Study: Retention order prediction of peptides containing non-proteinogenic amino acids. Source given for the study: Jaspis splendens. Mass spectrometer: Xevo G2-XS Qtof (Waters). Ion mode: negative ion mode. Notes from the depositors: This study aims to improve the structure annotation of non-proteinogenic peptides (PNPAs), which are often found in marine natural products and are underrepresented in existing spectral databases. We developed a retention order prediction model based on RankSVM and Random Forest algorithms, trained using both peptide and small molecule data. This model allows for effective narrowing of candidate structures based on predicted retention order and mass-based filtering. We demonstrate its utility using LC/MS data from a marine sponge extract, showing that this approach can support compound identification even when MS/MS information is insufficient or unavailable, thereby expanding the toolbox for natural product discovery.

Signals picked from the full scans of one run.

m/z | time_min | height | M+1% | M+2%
437.975 | 1.51 | 2.3e2 | - | -
425.034 | 1.52 | 2.5e2 | - | -
161.986 | 1.52 | 2.4e2 | - | -
410.940 | 1.52 | 2.9e2 | - | -
241.001 | 1.52 | 6.2e2 | - | -
251.494 | 1.52 | 5.8e2 | 19 | -
362.031 | 1.52 | 5.5e2 | - | -
769.957 | 1.52 | 4.2e2 | - | -
771.977 | 1.52 | 2.5e2 | - | -
457.940 | 1.52 | 2.6e2 | - | -
437.983 | 1.53 | 4.3e2 | - | -
241.006 | 1.53 | 4.1e2 | - | -
762.110 | 1.53 | 3.8e2 | - | -
179.995 | 1.53 | 3.3e2 | - | -
248.848 | 1.53 | 3.4e2 | - | -
739.046 | 1.53 | 2.8e2 | - | -
458.940 | 1.53 | 2.5e2 | 23 | -
717.061 | 1.54 | 6.3e2 | - | -
457.950 | 1.54 | 3.1e2 | - | -
437.981 | 1.55 | 5.5e2 | - | -
251.490 | 1.55 | 4.5e2 | - | -
762.132 | 1.55 | 3.2e2 | - | -
770.972 | 1.55 | 2.5e2 | - | -
769.953 | 1.55 | 4.2e2 | - | -
361.047 | 1.56 | 2.5e2 | - | -
717.069 | 1.56 | 5.1e2 | - | -
251.495 | 1.56 | 3.0e2 | - | -
196.885 | 1.57 | 2.6e2 | - | -
762.109 | 1.57 | 2.5e2 | - | -
1132.022 | 1.59 | 2.4e2 | - | -
424.059 | 1.60 | 2.7e2 | - | -
457.953 | 1.60 | 2.7e2 | - | -
1130.019 | 1.61 | 3.3e2 | - | -
428.948 | 1.61 | 2.9e2 | - | -
437.989 | 1.61 | 6.0e2 | - | -
762.150 | 1.61 | 2.6e2 | - | -
362.028 | 1.62 | 4.5e2 | - | -
456.960 | 1.63 | 5.9e2 | - | -
424.051 | 1.63 | 3.3e2 | - | -
389.063 | 1.64 | 2.9e2 | - | -
